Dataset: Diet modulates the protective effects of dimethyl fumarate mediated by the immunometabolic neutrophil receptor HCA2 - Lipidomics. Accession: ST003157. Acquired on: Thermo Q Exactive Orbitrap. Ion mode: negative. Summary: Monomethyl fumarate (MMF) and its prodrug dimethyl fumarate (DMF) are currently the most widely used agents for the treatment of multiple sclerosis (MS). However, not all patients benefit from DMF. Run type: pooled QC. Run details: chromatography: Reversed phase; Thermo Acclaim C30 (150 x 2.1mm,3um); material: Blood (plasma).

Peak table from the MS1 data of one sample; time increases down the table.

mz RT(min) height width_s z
2580.666 9.66 7.9e5 10 1
1761.113 9.66 7.4e5 17 1
2547.686 9.66 7.2e5 13 1
343.995 9.66 6.4e5 31 -
746.514 9.73 5.0e6 17 1
740.524 9.73 3.6e6 17 1
790.562 9.73 3.3e6 20 1
862.597 9.73 1.1e6 20 1
985.474 9.73 9.5e5 13 -
1737.114 9.73 9.4e5 27 1
1719.144 9.73 7.2e5 14 1
854.590 9.78 1.7e7 31 -
878.593 9.78 1.1e7 20 1
810.567 9.78 4.6e6 17 1
794.570 9.78 1.3e6 31 1
1021.525 9.78 1.0e6 17 1
756.519 9.78 7.6e5 13 1
772.530 9.83 1.2e6 13 1
946.580 9.83 7.5e5 21 1
840.578 9.89 7.5e6 17 1
851.630 9.89 4.1e6 17 1
780.556 9.89 7.7e5 17 1
861.551 9.95 2.3e7 17 1
929.539 9.95 2.2e6 14 1
810.531 9.95 1.1e6 14 1
997.526 9.95 8.2e5 14 1
908.565 9.95 6.4e5 17 1
709.554 10.01 5.6e6 16 1
777.542 10.01 8.1e5 13 -
764.526 10.06 2.4e6 13 1
848.547 10.06 1.3e6 15 1
812.583 10.16 1.1e7 16 1
786.567 10.16 1.5e6 19 1
752.561 10.16 1.5e6 16 1
880.570 10.16 1.0e6 12 1
816.578 10.21 1.5e7 17 1
838.598 10.21 9.5e6 17 1
756.556 10.21 1.9e6 13 1
884.565 10.21 1.5e6 16 -
906.585 10.21 9.7e5 17 1
